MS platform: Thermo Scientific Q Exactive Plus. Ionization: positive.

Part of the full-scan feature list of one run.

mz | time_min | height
325.1629 | 7.33 | 4.9e5
347.7151 | 7.33 | 4.6e5
313.1076 | 7.35 | 5.4e5
636.3449 | 7.36 | 6.0e5
490.3226 | 7.39 | 5.3e5
635.3856 | 7.42 | 3.4e6
680.4434 | 7.43 | 1.7e6
349.2388 | 7.43 | 6.7e5
460.3121 | 7.43 | 6.1e5
316.1812 | 7.44 | 9.2e5
487.2754 | 7.45 | 6.4e5
578.3753 | 7.48 | 7.7e5
251.1858 | 7.49 | 2.4e6
131.0858 | 7.49 | 8.0e5
118.0864 | 7.52 | 2.1e6
387.2468 | 7.52 | 1.0e6
369.7283 | 7.52 | 4.9e5
88.0759 | 7.54 | 2.3e6
342.2129 | 7.55 | 3.3e6
333.6995 | 7.55 | 1.9e6
325.1863 | 7.55 | 1.1e6
474.2915 | 7.56 | 5.8e5
518.2812 | 7.56 | 4.6e5
307.1658 | 7.57 | 8.1e5
680.3708 | 7.57 | 5.8e5
309.1814 | 7.59 | 7.0e5
177.0550 | 7.60 | 8.7e5
371.2519 | 7.61 | 2.1e6
679.4117 | 7.61 | 1.6e6
724.4695 | 7.61 | 1.1e6
359.7139 | 7.61 | 5.3e5
386.2753 | 7.61 | 5.2e5
362.7383 | 7.61 | 4.7e5
417.2170 | 7.62 | 1.1e6
534.3486 | 7.62 | 5.4e5
710.4176 | 7.64 | 2.9e6
338.1941 | 7.64 | 1.2e6
321.1815 | 7.64 | 8.7e5
346.7075 | 7.64 | 7.1e5
196.0972 | 7.64 | 5.9e5
504.3383 | 7.64 | 4.6e5
237.0762 | 7.68 | 9.1e5
299.1131 | 7.69 | 2.3e6
182.0815 | 7.69 | 1.8e6
325.1764 | 7.69 | 1.6e6
164.0709 | 7.69 | 1.0e6
321.0951 | 7.69 | 1.0e6
316.1397 | 7.69 | 7.0e5
622.4016 | 7.69 | 6.1e5
193.0498 | 7.69 | 5.8e5
344.1710 | 7.69 | 5.7e5
258.1531 | 7.69 | 4.9e5
409.2599 | 7.71 | 1.1e6
531.3015 | 7.71 | 5.8e5
355.7127 | 7.73 | 3.0e6
378.2414 | 7.73 | 8.2e5
347.1994 | 7.74 | 1.9e6
394.1502 | 7.74 | 4.3e5
371.2164 | 7.76 | 5.5e5
724.3968 | 7.77 | 4.5e5
393.2647 | 7.78 | 2.8e6
723.4379 | 7.78 | 9.9e5
381.7270 | 7.78 | 5.5e5
384.7516 | 7.78 | 4.4e5
768.4956 | 7.80 | 6.7e5
360.2072 | 7.81 | 1.4e6
368.7204 | 7.81 | 7.6e5
518.3174 | 7.81 | 4.7e5
562.3075 | 7.81 | 4.3e5
754.4436 | 7.82 | 1.6e6
387.2417 | 7.82 | 7.2e5
520.2908 | 7.84 | 4.4e5
431.2729 | 7.86 | 1.0e6
192.1598 | 7.86 | 4.4e5
369.2125 | 7.87 | 1.9e6
88.0759 | 7.89 | 2.2e6
430.3016 | 7.89 | 5.0e5
400.2545 | 7.90 | 8.5e5
377.7257 | 7.92 | 3.4e6
369.7142 | 7.92 | 6.9e5
592.3543 | 7.93 | 3.8e6
259.1609 | 7.93 | 6.4e5
575.3279 | 7.93 | 5.6e5
393.2296 | 7.94 | 9.3e5
415.2779 | 7.95 | 3.2e6
403.7401 | 7.95 | 6.8e5
812.5221 | 7.95 | 6.5e5
406.7646 | 7.95 | 5.6e5
767.4643 | 7.95 | 5.2e5
146.0603 | 7.96 | 2.2e6
382.2204 | 7.98 | 1.2e6
798.4701 | 7.98 | 1.0e6
390.7337 | 7.98 | 6.2e5
163.1332 | 7.98 | 5.7e5
194.1179 | 7.99 | 1.0e6
212.1285 | 7.99 | 4.3e5
334.1655 | 8.00 | 1.1e6
453.2860 | 8.00 | 1.1e6
309.1814 | 8.02 | 6.9e5
364.2440 | 8.05 | 7.9e5
